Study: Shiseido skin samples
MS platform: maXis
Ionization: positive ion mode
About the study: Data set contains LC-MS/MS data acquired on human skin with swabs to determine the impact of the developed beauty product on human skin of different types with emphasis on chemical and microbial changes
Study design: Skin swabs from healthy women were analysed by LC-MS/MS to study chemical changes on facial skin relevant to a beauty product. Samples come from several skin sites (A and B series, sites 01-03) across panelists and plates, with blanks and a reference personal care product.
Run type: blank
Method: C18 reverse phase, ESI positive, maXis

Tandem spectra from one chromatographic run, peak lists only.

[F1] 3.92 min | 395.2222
```
[195.1256 111]
[196.9094 114]
[200.0943 108]
[207.1015 118]
[241.9409 103]
[291.8881 105]
[361.0423 226]
[372.0526 146]
[393.2294 100]
[395.2234 999]
```

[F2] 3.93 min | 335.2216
```
[158.0498 184]
[178.0103 289]
[189.0924 215]
[215.9885 184]
[234.0025 200]
[242.9364 189]
[263.9975 308]
[312.2116 231]
[333.2194 288]
[335.2193 999]
```

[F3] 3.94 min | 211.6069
```
[126.0158 130]
[149.0469 336]
[158.0491 488]
[164.0626 139]
[177.1270 204]
[186.9914 121]
[191.0957 231]
[194.9429 125]
[200.0995 999]
[209.1068 153]
```

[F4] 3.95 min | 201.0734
```
[98.0105 61]
[116.0057 70]
[127.1027 38]
[139.0331 40]
[154.0689 44]
[164.9740 50]
[182.0929 47]
[185.1503 43]
[191.0930 40]
[201.0736 999]
```

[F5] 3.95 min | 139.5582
```
[82.0259 159]
[84.9597 999]
[84.9869 109]
[85.0563 35]
[102.9698 909]
[116.9723 185]
[120.9812 903]
[121.0404 136]
[122.0305 151]
[122.0701 112]
```

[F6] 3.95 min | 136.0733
```
[91.0917 40]
[97.9935 193]
[104.0284 228]
[112.0398 281]
[115.0069 189]
[119.0020 195]
[125.0033 145]
[126.0458 204]
[136.0731 999]
```

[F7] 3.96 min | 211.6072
```
[95.0841 180]
[140.0482 195]
[157.0427 257]
[158.0544 263]
[175.9721 176]
[183.0891 180]
[188.0850 201]
[195.1025 207]
[195.1328 257]
[200.0985 999]
```

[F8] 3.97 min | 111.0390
```
[77.9983 396]
[83.0493 568]
[87.0026 533]
[88.0212 705]
[97.9900 999]
[104.1364 91]
[106.0356 482]
[107.0240 91]
```

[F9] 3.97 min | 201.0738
```
[116.0040 51]
[124.0033 52]
[149.0705 57]
[156.0907 60]
[158.0533 80]
[159.9783 47]
[163.0594 54]
[190.0862 47]
[191.0959 67]
[201.0733 999]
```

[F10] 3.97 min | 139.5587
```
[84.9596 825]
[85.0113 112]
[88.0211 127]
[102.9713 999]
[120.9826 676]
[134.9380 31]
```

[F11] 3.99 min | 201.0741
```
[128.9837 44]
[140.0397 91]
[143.1268 40]
[157.9247 41]
[165.1612 63]
[173.0790 54]
[183.1418 44]
[184.9702 42]
[187.0185 54]
[201.0730 999]
```

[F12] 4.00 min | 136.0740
```
[115.9522 192]
[120.0569 136]
[134.0142 26]
[136.0733 999]
```

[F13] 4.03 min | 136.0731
```
[84.9624 232]
[117.9697 187]
[126.0447 150]
[136.0735 999]
```

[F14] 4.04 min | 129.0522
```
[97.9920 166]
[102.0879 30]
[113.0863 131]
[114.0421 135]
[127.0108 191]
[129.0527 999]
```

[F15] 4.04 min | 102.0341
```
[84.9622 647]
[84.9800 226]
[88.0225 999]
```

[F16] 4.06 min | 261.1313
```
[163.0314 44]
[174.0145 50]
[225.1852 51]
[230.9443 39]
[231.0396 56]
[233.1066 44]
[235.0508 52]
[238.1409 47]
[243.0973 41]
[261.1314 999]
```

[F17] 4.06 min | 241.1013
```
[147.9183 108]
[154.9900 86]
[161.0703 90]
[173.0033 241]
[175.0018 240]
[212.0865 119]
[217.1138 130]
[223.0588 90]
[232.0941 87]
[241.1004 999]
```

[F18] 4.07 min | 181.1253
```
[111.0551 803]
[140.0778 640]
[145.0901 627]
[151.0625 947]
[158.0240 679]
[159.9703 881]
[162.0077 725]
[163.0088 718]
[163.0887 594]
[163.1203 999]
```

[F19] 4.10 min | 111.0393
```
[74.9310 184]
[79.0174 218]
[82.0224 290]
[83.9723 195]
[87.0061 330]
[88.0236 999]
[97.0280 738]
[99.0118 315]
[100.0248 297]
[100.0946 131]
```

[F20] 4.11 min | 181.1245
```
[95.0854 159]
[123.0937 177]
[139.0891 159]
[146.9540 178]
[157.0536 168]
[162.0168 191]
[162.0684 177]
[163.1157 999]
[165.1094 138]
[181.1237 630]
```

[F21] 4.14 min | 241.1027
```
[157.0821 194]
[168.9960 132]
[173.0075 228]
[192.0611 159]
[197.1274 131]
[223.0440 98]
[224.0791 152]
[232.9189 135]
[233.1959 149]
[241.1008 999]
```

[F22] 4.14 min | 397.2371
```
[146.0654 133]
[223.9290 129]
[233.8998 125]
[242.9223 93]
[245.8727 97]
[275.0546 92]
[304.2648 93]
[334.8951 91]
[395.2218 363]
[397.2393 999]
```

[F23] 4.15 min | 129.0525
```
[85.0363 50]
[87.0293 75]
[87.0973 71]
[91.0549 56]
[92.9450 50]
[111.1447 71]
[118.9295 40]
[129.0532 999]
```

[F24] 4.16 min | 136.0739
```
[126.0419 311]
[127.9921 243]
[136.0722 999]
```

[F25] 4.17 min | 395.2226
```
[177.0835 100]
[207.1321 104]
[216.0146 95]
[258.9297 113]
[259.1218 111]
[277.0892 94]
[308.8751 126]
[354.9185 108]
[362.8889 119]
[395.2238 999]
```

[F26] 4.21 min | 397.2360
```
[249.0119 56]
[258.9529 61]
[263.1451 76]
[293.1011 56]
[319.9150 80]
[336.8942 63]
[363.9947 63]
[369.2078 63]
[395.2225 598]
[397.2373 999]
```

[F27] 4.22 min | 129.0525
```
[86.0593 61]
[96.0187 131]
[112.9874 57]
[118.0465 103]
[129.0527 999]
```

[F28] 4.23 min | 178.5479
```
[109.1022 723]
[119.0879 630]
[129.9702 515]
[136.0547 515]
[136.0906 744]
[143.0045 531]
[159.9732 999]
[160.9995 448]
[163.1121 749]
[167.0393 952]
```

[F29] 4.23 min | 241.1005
```
[97.0987 194]
[129.0500 330]
[173.0045 399]
[207.9859 242]
[208.0955 260]
[218.1257 242]
[223.2093 190]
[230.9328 220]
[231.1352 246]
[241.0999 999]
```

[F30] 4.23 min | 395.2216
```
[84.9580 78]
[179.1048 80]
[215.9158 84]
[237.1374 77]
[263.1412 104]
[274.8904 77]
[290.3359 77]
[310.0312 77]
[393.2316 78]
[395.2228 999]
```
